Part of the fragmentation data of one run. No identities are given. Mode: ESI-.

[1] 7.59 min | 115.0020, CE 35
57.0240 39
58.0365 180
59.0122 47
59.0399 121
68.9942 31
71.0123 427
71.0486 93
72.0156 39
84.0156 36
85.0234 66
86.0266 118
86.0312 635
87.0347 999
88.0381 97
97.0190 112
98.0229 41
115.0025 31

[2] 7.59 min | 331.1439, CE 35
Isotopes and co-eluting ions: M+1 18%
125.0340 33
127.0496 177
128.0336 67
145.0602 999

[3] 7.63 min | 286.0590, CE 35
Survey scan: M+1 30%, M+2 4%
79.9556 65
80.9636 82
124.0058 39
136.0057 34
166.0164 999

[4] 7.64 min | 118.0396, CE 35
58.0045 75
58.0275 98
59.0123 728
60.0431 285
71.0123 338
72.0074 34
72.9916 118
74.0229 66
88.0334 156
89.0413 999
100.0291 90
118.0398 142

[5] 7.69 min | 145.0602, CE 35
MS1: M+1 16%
58.0283 34
71.0123 28
72.0074 42
74.0230 107
82.0282 56
84.0439 203
86.0230 61
98.0231 37
99.0547 51
101.0703 137
107.0233 61
109.0391 169
125.0340 175
127.0496 932
128.0336 512
128.0527 98
129.0367 38
145.0602 999

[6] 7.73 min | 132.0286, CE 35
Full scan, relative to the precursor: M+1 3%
86.0233 41
88.0388 999
114.0181 56
132.0285 402

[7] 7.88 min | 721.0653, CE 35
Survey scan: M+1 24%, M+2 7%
285.0392 775
301.0360 98
311.0185 234
317.9814 48
329.0290 495
331.9959 43
345.9759 47
384.9861 302
401.0169 249
425.9891 42
426.9950 201
428.0261 61
430.0427 120
457.9792 48
467.0772 79
468.0241 113
482.0375 127
485.0868 87
497.0385 64
509.0837 43
511.0646 746
513.0795 157
525.0802 992
527.0969 277
539.0618 130
553.0746 65
555.0535 317
557.0687 146
569.0685 79
571.0836 101
583.0482 204
597.0648 136
601.0599 151
615.0747 227
641.0532 174
659.0649 999

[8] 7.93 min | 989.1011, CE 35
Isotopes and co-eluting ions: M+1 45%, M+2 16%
159.1125 34
291.0821 71
611.0123 55
635.0101 48
639.0073 38
651.0078 32
653.0223 306
697.0119 999

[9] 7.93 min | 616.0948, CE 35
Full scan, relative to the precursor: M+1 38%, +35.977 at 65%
214.0022 33
283.0239 39
285.0393 48
301.0341 216
311.0185 397
329.0290 999

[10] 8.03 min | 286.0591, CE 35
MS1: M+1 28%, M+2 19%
79.9556 62
80.9635 78
124.0057 48
136.0056 39
166.0163 999

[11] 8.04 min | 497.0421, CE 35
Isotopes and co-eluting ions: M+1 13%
74.0231 36
86.0231 76
114.0545 40
143.0808 147
155.0810 50
157.0966 999
158.1005 30
201.0865 32
337.9903 30
365.0733 67

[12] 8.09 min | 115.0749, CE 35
52.0362 38
59.0124 147
68.9943 83
71.0122 999
71.0486 137
72.0155 49
74.0231 213
87.0254 58
106.0664 49
115.0750 306

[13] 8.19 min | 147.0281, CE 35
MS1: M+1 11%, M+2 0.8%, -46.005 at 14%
57.0331 157
59.0123 262
71.0122 107
72.9914 62
75.0071 160
83.0120 41
85.0279 605
87.0071 999
88.0105 44
89.0226 49
101.0228 84
103.0382 94
103.0577 32
111.0071 54
129.0177 312
147.0283 861

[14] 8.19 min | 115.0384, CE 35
51.0677 39
59.0123 68
60.9916 411
71.0124 69
72.9680 133
73.0279 999
74.0231 42
74.0313 56
89.0415 56
95.1226 36

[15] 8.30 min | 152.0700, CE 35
61.0192 845
77.0139 331
88.9704 244
89.0412 443
90.0173 622
122.0360 999

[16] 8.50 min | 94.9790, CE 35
76.9684 999
94.9789 494

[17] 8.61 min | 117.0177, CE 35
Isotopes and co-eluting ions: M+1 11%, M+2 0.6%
60.9916 48
73.0279 999
74.0312 49
99.0071 92
117.0177 223

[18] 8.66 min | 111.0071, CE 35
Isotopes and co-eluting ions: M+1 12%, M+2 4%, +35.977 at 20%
57.0576 80
68.9942 999
69.0330 803
69.9572 97
85.0279 237

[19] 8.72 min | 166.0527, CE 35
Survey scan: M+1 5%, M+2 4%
68.9942 134
79.9557 373
80.9636 28
86.9683 11
122.0312 14
122.9655 19
140.9764 15
166.0527 999

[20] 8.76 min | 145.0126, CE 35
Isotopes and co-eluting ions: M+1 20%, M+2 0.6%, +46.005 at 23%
57.0331 82
73.0279 147
101.0228 999
102.0260 80
145.0128 82

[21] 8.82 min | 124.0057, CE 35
56.0498 54
79.9557 348
83.0743 52
124.0057 999

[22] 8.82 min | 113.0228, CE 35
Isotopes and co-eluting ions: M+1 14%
59.0123 57
68.9943 101
71.0122 999
71.0487 97

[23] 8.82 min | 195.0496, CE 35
72.9915 31
75.0070 40
78.9574 228
80.9636 49
96.9679 999
115.0298 31
158.9236 45
176.9351 36

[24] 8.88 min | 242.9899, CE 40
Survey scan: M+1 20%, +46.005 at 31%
60.9916 849
78.9574 221
79.9047 85
96.9678 273
101.0227 236
102.0260 361
103.0295 999
147.0191 809
165.0544 230

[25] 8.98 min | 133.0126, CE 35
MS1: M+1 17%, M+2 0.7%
71.0122 433
72.9915 93
89.0228 75
115.0020 999
116.0054 102
133.0125 389

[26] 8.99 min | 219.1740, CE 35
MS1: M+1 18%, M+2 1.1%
219.0824 12
219.1395 10
219.1741 999
219.2178 8
219.2535 10

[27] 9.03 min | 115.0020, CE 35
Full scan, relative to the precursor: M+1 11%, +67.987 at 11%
60.9915 745
72.9682 248
73.0190 202
73.0278 999
99.0068 129

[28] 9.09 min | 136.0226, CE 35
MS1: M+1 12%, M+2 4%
73.0190 214
73.9949 41
74.0223 220
74.9982 58
78.9574 130
91.0294 34
92.0329 35
118.0121 999
119.0154 76
136.0225 409

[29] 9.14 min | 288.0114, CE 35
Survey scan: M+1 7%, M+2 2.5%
86.0231 98
100.0387 168
102.0543 705
128.0333 33
144.0282 58
146.0442 407
172.0235 999
190.0341 990

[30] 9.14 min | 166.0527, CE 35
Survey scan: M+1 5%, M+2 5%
68.9942 185
79.9557 353
80.9634 38
122.0312 21
136.0514 12
166.0527 999

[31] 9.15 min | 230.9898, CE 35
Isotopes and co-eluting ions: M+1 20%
71.0123 73
79.9558 35
107.0485 148
115.0020 361
133.0125 999
151.0384 32
187.0054 78

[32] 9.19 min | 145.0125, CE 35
56.9944 999
60.9915 169
74.0233 222
83.0486 404
86.0232 151
99.0713 139
100.9839 174
101.0225 506
101.0590 368
102.0542 413

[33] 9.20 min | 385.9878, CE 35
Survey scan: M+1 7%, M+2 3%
78.9575 39
96.9679 245
102.0543 108
146.0443 99
172.0235 325
176.9337 61
190.0341 999

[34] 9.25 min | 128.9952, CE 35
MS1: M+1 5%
58.9924 769
67.0174 32
68.9942 725
85.0277 65
128.9952 999

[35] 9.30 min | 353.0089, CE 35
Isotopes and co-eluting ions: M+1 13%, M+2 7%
156.9342 40
183.9716 49
211.9666 75
236.9014 196
237.0348 126
254.9129 32
262.9997 30
265.0297 999
309.0196 304
353.0099 39

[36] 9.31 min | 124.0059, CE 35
66.0228 239
79.9557 467
89.3188 201
91.8290 246
94.5157 211
100.3697 235
124.0053 999

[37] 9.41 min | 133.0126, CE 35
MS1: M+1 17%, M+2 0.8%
71.0123 428
72.0156 38
72.9915 93
89.0228 65
115.0021 999
116.0055 120
133.0126 363

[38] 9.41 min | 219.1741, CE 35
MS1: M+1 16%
219.0994 6
219.1395 12
219.1742 999
219.2186 11
219.2581 12

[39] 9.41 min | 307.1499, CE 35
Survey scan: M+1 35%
59.0124 118
71.0125 144
73.0278 51
87.0069 89
89.0228 109
101.0229 34
109.0282 43
125.1067 999
129.0183 44
130.0856 200
143.0442 38
145.0965 309
147.0288 42
149.1067 61
155.1175 130
167.1174 270
185.1281 45
187.1072 948

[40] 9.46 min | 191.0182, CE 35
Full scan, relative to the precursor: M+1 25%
57.0331 59
71.0121 30
85.0279 313
87.0072 666
88.0104 31
111.0071 999
112.0107 91
129.0176 68
191.0184 50

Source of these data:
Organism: Mus musculus
Mass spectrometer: Thermo Q Exactive Orbitrap
Sample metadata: time: embryonic day 10; genotype: Akita diabetic dam; treatment: 13C-glucose infusion of dam for 3 hours; material: maternal serum; health: diabetic pregnancy (hyperglycemic)
Dataset: Atlas of fetal metabolism during mid-to-late gestation and diabetic pregnancy!
